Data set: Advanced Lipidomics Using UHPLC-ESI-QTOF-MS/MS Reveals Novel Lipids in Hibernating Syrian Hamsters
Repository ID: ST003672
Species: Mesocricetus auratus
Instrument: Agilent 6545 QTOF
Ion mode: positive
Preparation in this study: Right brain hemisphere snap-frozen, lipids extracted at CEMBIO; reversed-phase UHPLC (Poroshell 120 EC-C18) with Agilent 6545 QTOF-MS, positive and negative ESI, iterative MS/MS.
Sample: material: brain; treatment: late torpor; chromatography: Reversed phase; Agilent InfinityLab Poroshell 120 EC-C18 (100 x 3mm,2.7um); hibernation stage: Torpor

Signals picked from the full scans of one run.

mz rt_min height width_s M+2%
976.909 16.87 7.1e2 24 -
1001.921 16.87 6.1e2 9 -
503.007 16.89 8.9e2 308 -
528.409 16.89 6.3e2 18 -
341.397 16.89 6.0e2 29 -
542.426 16.89 5.2e2 7 -
934.880 16.89 4.6e2 8 -
882.977 16.91 6.3e2 274 -
898.971 16.91 4.6e2 11 -
913.819 16.92 3.3e3 9 28
929.793 16.92 3.2e3 11 33
128.125 16.92 1.3e3 6 -
523.430 16.92 5.1e2 14 -
112.095 16.94 1.9e3 397 -
377.015 16.94 1.0e3 331 -
338.255 16.94 7.6e2 327 -
490.985 16.94 7.3e2 11 -
787.018 16.94 5.3e2 32 -
637.623 16.94 5.0e2 52 -
667.645 16.94 4.8e2 8 -
404.363 16.94 4.6e2 13 -
718.953 16.94 4.6e2 20 -
484.385 16.96 6.0e2 86 -
469.317 16.96 5.6e2 32 -
136.112 16.97 6.9e2 24 -
168.148 16.97 5.3e2 38 -
528.436 16.97 5.2e2 11 -
280.996 16.97 5.1e2 13 -
477.368 16.99 7.7e2 298 -
550.628 16.99 6.6e2 77 -
372.347 16.99 5.7e2 10 -
532.004 16.99 5.3e2 5 -
824.761 16.99 4.8e2 24 -
150.127 17.01 7.4e2 38 -
273.184 17.01 6.5e2 30 -
617.009 17.01 5.5e2 32 -
494.566 17.01 5.3e2 57 -
122.055 17.01 4.8e2 10 -
270.997 17.01 4.8e2 19 -
120.984 17.02 7.3e2 58 -
251.185 17.02 6.4e2 19 -
440.358 17.02 5.7e2 110 -
214.012 17.02 4.5e2 7 -
465.387 17.04 8.4e2 29 -
549.972 17.04 6.5e2 69 -
838.769 17.04 5.2e2 28 -
1002.926 17.04 4.9e2 22 -
439.145 17.06 4.9e2 9 -
172.132 17.06 4.9e2 16 -
110.084 17.07 7.6e2 7 -
703.538 17.07 5.9e2 65 -
663.964 17.07 5.1e2 9 -
218.956 17.07 4.5e2 11 -
975.906 17.09 9.1e2 32 -
142.158 17.09 5.8e2 62 -
123.092 17.09 5.8e2 24 -
284.179 17.09 5.8e2 24 -
474.995 17.09 4.6e2 8 -
226.992 17.11 1.0e3 13 -
430.292 17.11 5.2e2 9 -
355.033 17.12 5.9e2 14 -
277.145 17.12 5.3e2 5 -
794.976 17.12 5.2e2 7 -
119.089 17.12 5.1e2 12 -
604.979 17.12 5.1e2 28 -
344.297 17.12 4.6e2 12 -
542.428 17.12 4.6e2 13 -
613.476 17.14 6.5e2 117 -
258.279 17.14 6.5e2 14 -
454.373 17.14 6.0e2 57 -
270.315 17.14 5.6e2 20 -
267.054 17.14 5.4e2 16 -
351.037 17.14 4.8e2 26 -
866.799 17.14 4.8e2 12 -
295.011 17.16 2.5e3 344 -
651.645 17.16 5.1e2 30 -
343.131 17.17 6.3e2 19 -
379.281 17.17 6.0e2 92 -
392.355 17.17 5.7e2 21 -
246.952 17.17 4.9e2 10 -
790.587 17.19 6.1e2 129 -
490.988 17.19 4.9e2 13 -
586.459 17.21 5.5e2 12 -
494.566 17.21 5.3e2 14 -
699.016 17.21 5.2e2 26 -
165.138 17.22 6.1e2 50 -
443.012 17.24 7.5e2 140 -
256.299 17.24 6.5e2 55 -
943.810 17.24 5.6e2 8 -
963.906 17.26 2.5e3 24 33
667.644 17.26 5.8e2 12 -
183.185 17.26 4.6e2 14 -
758.987 17.27 6.8e2 294 -
200.165 17.27 5.1e2 9 -
300.289 17.27 5.0e2 35 -
922.877 17.29 8.8e2 30 -
162.113 17.29 7.9e2 21 -
457.288 17.29 6.2e2 75 -
829.003 17.29 5.4e2 21 -
787.017 17.29 5.2e2 6 -
